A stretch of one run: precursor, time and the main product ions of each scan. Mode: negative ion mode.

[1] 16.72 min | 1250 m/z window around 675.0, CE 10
368.99/100.0
169.00/57.2
412.98/31.3
183.02/29.1
311.18/27.3
454.97/21.8
112.99/19.5
218.99/18.3
848.95/16.9
265.16/16.5

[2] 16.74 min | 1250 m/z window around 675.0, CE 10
368.99/100.0
169.00/58.6
412.98/33.1
183.02/31.7
311.18/29.9
112.99/22.2
454.97/20.4
265.16/19.5
218.99/18.6
248.97/17.4

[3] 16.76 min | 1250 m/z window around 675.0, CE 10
368.99/100.0
169.00/57.7
183.02/33.2
412.98/32.8
311.18/31.1
112.99/23.7
265.16/21.2
454.97/18.8
218.99/18.6
325.19/18.3

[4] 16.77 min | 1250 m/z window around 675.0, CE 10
368.99/100.0
169.00/57.4
183.02/34.3
412.98/32.4
311.18/31.9
112.99/24.9
265.16/24.0
248.97/19.3
325.20/18.8
174.96/18.4

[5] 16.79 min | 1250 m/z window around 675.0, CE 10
368.99/100.0
169.00/57.4
183.02/35.6
311.18/33.8
412.98/32.2
112.99/26.6
265.16/26.3
248.97/21.3
174.96/19.5
325.19/19.3

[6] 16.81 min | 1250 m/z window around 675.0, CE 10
368.99/100.0
169.00/58.2
183.02/37.6
311.18/33.6
412.98/32.6
265.16/27.9
112.99/27.7
248.97/22.1
325.20/21.4
174.96/20.2

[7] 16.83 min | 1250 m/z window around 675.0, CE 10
368.99/100.0
169.00/58.2
183.02/36.1
412.98/32.8
311.18/31.9
265.16/28.3
112.99/26.6
248.97/21.4
325.19/20.0
174.96/19.1

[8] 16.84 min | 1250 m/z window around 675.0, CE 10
368.99/100.0
169.00/56.8
412.98/33.3
183.02/32.3
311.18/28.1
265.16/26.6
112.99/23.0
454.97/18.6
248.97/18.3
325.20/18.1

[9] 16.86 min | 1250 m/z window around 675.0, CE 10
368.99/100.0
169.00/57.2
412.98/33.6
183.02/31.8
265.16/28.0
311.18/27.6
112.99/23.9
454.97/20.0
218.99/19.1
325.20/18.3

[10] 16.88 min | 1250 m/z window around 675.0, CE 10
368.99/100.0
169.00/56.4
183.02/34.8
412.98/34.0
265.16/31.0
311.18/29.7
112.99/27.1
248.97/20.2
325.19/20.0
174.96/18.9

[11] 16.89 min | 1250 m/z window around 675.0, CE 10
368.99/100.0
169.00/57.6
183.02/37.8
265.16/35.9
412.98/32.7
311.18/31.7
112.99/29.1
248.97/24.0
174.96/22.2
325.19/21.5

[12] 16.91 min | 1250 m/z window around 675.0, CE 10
368.99/100.0
169.00/59.1
183.02/41.2
265.16/40.2
311.18/34.3
112.99/32.2
412.98/31.0
248.97/25.5
174.96/25.0
325.19/23.9

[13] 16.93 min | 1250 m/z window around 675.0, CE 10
368.99/100.0
169.00/59.1
265.16/42.2
183.02/41.3
311.18/35.0
112.99/32.9
412.98/31.8
248.97/26.5
174.96/25.6
325.19/24.8

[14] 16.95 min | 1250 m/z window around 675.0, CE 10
368.99/100.0
169.00/58.5
183.02/42.1
265.16/42.0
311.18/34.4
112.99/32.3
412.98/31.9
248.97/26.7
174.96/25.8
325.19/25.4

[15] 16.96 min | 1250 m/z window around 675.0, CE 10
368.99/100.0
169.00/60.5
265.16/45.4
183.02/43.8
311.18/35.3
112.99/34.4
412.98/32.3
248.97/28.5
174.96/27.7
96.97/26.2

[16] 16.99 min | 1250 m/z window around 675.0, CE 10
368.99/100.0
169.00/59.2
265.16/48.3
183.02/41.0
311.18/35.0
112.99/33.4
412.98/30.0
248.97/28.6
174.96/28.3
325.20/26.4

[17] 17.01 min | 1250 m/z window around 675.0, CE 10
368.99/100.0
169.00/58.8
265.16/49.0
183.02/44.0
112.99/35.9
311.18/34.3
412.98/31.3
248.97/29.3
174.96/28.1
96.97/27.3

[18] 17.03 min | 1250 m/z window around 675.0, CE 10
368.99/100.0
169.00/59.5
265.16/50.2
183.02/45.1
112.99/36.3
311.18/35.4
412.98/30.6
248.97/29.9
96.97/28.5
174.96/28.2

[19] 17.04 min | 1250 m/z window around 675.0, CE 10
368.99/100.0
169.00/60.3
265.16/48.8
183.02/45.3
112.99/35.8
311.18/33.6
412.98/31.0
248.97/29.6
174.96/29.4
96.97/27.6

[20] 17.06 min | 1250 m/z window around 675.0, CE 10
368.99/100.0
169.00/60.1
265.16/47.9
183.02/42.4
112.99/34.2
311.18/33.1
412.98/31.2
248.97/28.3
174.96/28.0
96.97/26.7

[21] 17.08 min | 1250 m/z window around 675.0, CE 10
368.99/100.0
169.00/59.3
265.16/48.3
183.02/43.5
112.99/35.5
311.18/32.4
412.98/30.2
248.97/29.7
174.96/29.1
96.97/27.6

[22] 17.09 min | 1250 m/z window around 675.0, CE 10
368.99/100.0
169.00/59.5
265.16/52.1
183.02/44.9
112.99/37.8
311.18/32.8
174.96/31.0
248.97/30.9
412.98/30.7
96.97/29.1

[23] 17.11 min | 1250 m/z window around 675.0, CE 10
368.99/100.0
169.00/61.9
265.16/53.2
183.02/47.0
112.99/38.3
311.18/34.3
174.96/32.6
248.97/32.3
325.19/30.1
412.98/30.1

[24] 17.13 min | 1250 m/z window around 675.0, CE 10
368.99/100.0
169.00/59.8
265.16/54.8
183.02/49.1
112.99/41.0
311.18/35.2
174.96/33.4
248.97/33.2
325.19/30.9
412.98/30.7

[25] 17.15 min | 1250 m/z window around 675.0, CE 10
368.99/100.0
169.00/60.3
265.16/55.7
183.02/50.6
112.99/41.6
311.18/37.1
248.97/34.4
174.96/34.2
96.97/32.1
325.19/31.6

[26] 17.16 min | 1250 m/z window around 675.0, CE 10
368.99/100.0
169.00/60.5
265.16/54.9
183.02/49.5
112.99/40.5
311.18/36.2
174.96/35.0
248.97/33.7
325.20/32.6
412.98/31.2

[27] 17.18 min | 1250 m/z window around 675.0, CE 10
368.99/100.0
169.00/58.5
265.16/54.5
183.02/50.9
112.99/43.1
248.97/37.4
174.96/36.5
311.18/36.2
325.19/33.4
96.97/31.9

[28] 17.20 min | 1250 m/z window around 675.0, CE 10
368.99/100.0
169.00/60.3
265.16/54.1
183.02/50.0
112.99/43.5
174.96/38.3
248.97/36.5
311.18/36.5
325.20/33.4
96.97/31.2

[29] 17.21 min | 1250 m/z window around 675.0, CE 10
368.99/100.0
169.00/60.7
265.16/54.8
183.02/51.3
112.99/44.0
174.96/37.4
248.97/37.0
311.18/36.8
325.19/34.7
96.97/31.5

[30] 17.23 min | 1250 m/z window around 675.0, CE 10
368.99/100.0
169.00/60.3
265.16/51.5
183.02/51.5
112.99/43.8
174.96/36.8
248.97/36.5
311.18/36.2
325.19/33.9
412.98/31.0

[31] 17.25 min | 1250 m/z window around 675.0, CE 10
368.99/100.0
169.00/60.2
183.02/51.1
265.16/51.1
112.99/43.8
174.96/38.4
248.97/37.8
311.18/35.3
325.19/33.6
96.97/30.1

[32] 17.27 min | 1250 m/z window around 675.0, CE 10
368.99/100.0
169.00/62.0
183.02/53.4
265.16/52.0
112.99/47.3
174.96/40.1
248.97/37.6
311.18/37.5
325.19/35.8
96.97/30.6

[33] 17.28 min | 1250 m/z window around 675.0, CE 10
368.99/100.0
169.00/60.8
183.02/55.4
265.16/52.2
112.99/48.9
174.96/40.9
248.97/39.8
311.18/38.5
325.19/37.6
96.97/32.2

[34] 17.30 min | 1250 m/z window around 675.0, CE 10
368.99/100.0
169.00/61.4
183.02/55.4
265.16/48.9
112.99/46.9
174.96/40.8
248.97/39.2
325.20/37.5
311.18/37.1
96.97/30.1

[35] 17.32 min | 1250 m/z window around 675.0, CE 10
368.99/100.0
169.00/62.2
183.02/57.2
112.99/48.4
265.16/47.9
174.96/41.8
248.97/40.7
325.20/39.3
311.18/38.0
412.98/30.9

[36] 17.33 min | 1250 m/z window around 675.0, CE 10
368.99/100.0
169.00/61.2
183.02/57.8
112.99/50.1
265.16/47.2
174.96/42.1
248.97/40.7
325.19/39.1
311.18/38.0
412.98/30.2

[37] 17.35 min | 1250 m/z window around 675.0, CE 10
368.99/100.0
169.00/62.9
183.02/58.7
112.99/50.0
265.16/47.1
174.96/44.3
248.97/41.1
325.20/40.5
311.18/40.5
412.98/30.3

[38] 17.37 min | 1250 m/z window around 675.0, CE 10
368.99/100.0
169.00/61.3
183.02/57.3
112.99/49.5
265.16/43.9
174.96/43.1
248.97/40.8
325.19/39.4
311.18/39.2
412.98/28.4

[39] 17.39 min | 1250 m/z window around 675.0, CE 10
368.99/100.0
169.00/63.3
183.02/59.7
112.99/51.7
174.96/44.7
265.16/43.7
248.97/42.7
325.19/40.9
311.18/39.1
412.98/29.9

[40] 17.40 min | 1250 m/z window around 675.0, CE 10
368.99/100.0
169.00/61.5
183.02/58.6
112.99/52.6
174.96/46.0
248.97/43.7
265.16/42.0
325.19/41.1
311.18/40.2
412.98/30.2

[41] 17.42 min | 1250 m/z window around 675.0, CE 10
368.99/100.0
169.00/59.9
183.02/57.9
112.99/51.4
174.96/43.9
248.97/42.1
325.19/42.0
265.16/39.3
311.18/38.1
316.96/29.2

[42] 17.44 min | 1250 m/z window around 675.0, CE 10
368.99/100.0
169.00/61.1
183.02/60.3
112.99/52.4
174.96/48.0
248.97/43.9
325.19/43.1
311.18/40.2
265.16/39.2
316.96/29.8

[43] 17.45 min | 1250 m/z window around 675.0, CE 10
368.99/100.0
169.00/61.8
183.02/60.0
112.99/53.6
174.96/46.8
248.97/45.3
325.19/43.5
311.18/40.7
265.16/37.7
412.98/30.5

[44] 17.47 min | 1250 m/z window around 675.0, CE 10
368.99/100.0
169.00/61.1
183.02/60.4
112.99/53.3
174.96/47.6
248.97/44.3
325.19/41.1
311.18/39.2
265.16/34.3
412.98/30.2

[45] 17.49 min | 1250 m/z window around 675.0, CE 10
368.99/100.0
169.00/61.8
183.02/60.7
112.99/53.0
174.96/47.2
248.97/43.7
325.19/42.7
311.18/40.3
265.16/33.4
412.98/29.9

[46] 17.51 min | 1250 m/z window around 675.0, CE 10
368.99/100.0
183.02/63.1
169.00/61.6
112.99/54.6
174.96/49.6
248.97/44.7
325.19/44.6
311.18/39.9
265.16/32.3
339.21/30.1

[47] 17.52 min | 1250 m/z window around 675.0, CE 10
368.99/100.0
169.00/65.2
183.02/60.8
112.99/53.2
174.96/47.8
248.97/44.7
325.19/44.4
311.18/39.6
265.16/30.6
316.96/30.0

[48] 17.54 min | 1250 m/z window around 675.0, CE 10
368.99/100.0
169.00/64.4
183.02/61.5
112.99/52.3
174.96/48.5
248.97/44.9
325.19/44.0
311.18/39.5
316.96/30.3
265.16/28.5

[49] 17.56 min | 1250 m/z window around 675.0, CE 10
368.99/100.0
169.00/63.1
183.02/60.8
112.99/53.7
174.96/47.1
248.97/45.1
325.19/43.9
311.18/38.8
316.96/30.3
412.98/29.8

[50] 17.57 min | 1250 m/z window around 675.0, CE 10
368.99/100.0
169.00/60.6
183.02/60.4
112.99/52.5
174.96/48.1
325.19/44.6
248.97/43.6
311.18/38.8
412.98/31.0
316.96/29.5

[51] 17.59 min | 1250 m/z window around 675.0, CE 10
368.99/100.0
169.00/62.6
183.02/62.4
112.99/55.3
174.96/49.0
325.20/45.6
248.97/44.4
311.18/38.8
412.98/31.4
316.96/30.2

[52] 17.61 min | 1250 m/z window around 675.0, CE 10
368.99/100.0
183.02/63.0
169.00/61.0
112.99/55.1
174.96/47.9
248.97/45.7
325.19/44.2
311.18/40.8
316.96/30.6
412.98/30.4

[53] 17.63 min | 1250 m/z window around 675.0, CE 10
368.99/100.0
169.00/62.5
183.02/60.4
112.99/55.9
174.96/50.5
325.20/45.8
248.97/45.1
311.18/40.4
339.21/30.2
316.96/29.5

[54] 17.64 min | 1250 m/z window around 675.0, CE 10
368.99/100.0
183.02/63.7
169.00/62.1
112.99/55.4
174.96/51.3
325.19/47.6
248.97/46.6
311.18/40.9
316.96/30.4
412.98/30.0

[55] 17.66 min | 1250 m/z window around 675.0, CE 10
368.99/100.0
183.02/64.2
169.00/63.9
112.99/56.5
174.96/51.3
248.97/47.0
325.19/46.8
311.18/40.6
316.96/31.6
339.21/29.8

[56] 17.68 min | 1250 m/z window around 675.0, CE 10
368.99/100.0
183.02/63.5
169.00/60.6
112.99/56.6
174.96/51.3
248.97/47.6
325.19/45.4
311.18/39.6
316.96/31.4
339.21/30.6

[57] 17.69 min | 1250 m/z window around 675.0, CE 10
368.99/100.0
183.02/65.7
169.00/61.9
112.99/58.7
174.96/55.1
248.97/48.4
325.20/46.8
311.18/41.6
316.96/31.2
412.98/31.2

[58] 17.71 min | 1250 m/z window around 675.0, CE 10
368.99/100.0
183.02/65.3
169.00/62.5
112.99/59.1
174.96/53.9
248.97/49.4
325.19/48.6
311.18/42.2
316.96/32.9
412.98/31.0

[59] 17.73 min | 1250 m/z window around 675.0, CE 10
368.99/100.0
183.02/65.3
169.00/61.0
112.99/57.3
174.96/54.7
248.97/47.9
325.19/47.5
311.18/41.4
316.96/32.6
339.21/30.5

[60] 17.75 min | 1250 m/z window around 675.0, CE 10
368.99/100.0
183.02/69.2
169.00/61.3
112.99/60.4
174.96/54.6
325.20/50.4
248.97/48.5
311.18/41.0
316.96/32.7
339.21/31.2

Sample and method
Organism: Homo sapiens
Instrument: Waters Xevo-G2-S
Extract: 80% methanol
Medium: TexMACS with IL-7, IL-15 and 3% human serum
Clinical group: healthy donor
Material: T cells
Genotype: untransduced (no CAR)
This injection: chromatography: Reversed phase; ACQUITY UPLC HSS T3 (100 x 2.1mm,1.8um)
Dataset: Metabolomic analysis of CAR T-cells and untransduced T-cells from healthy donor
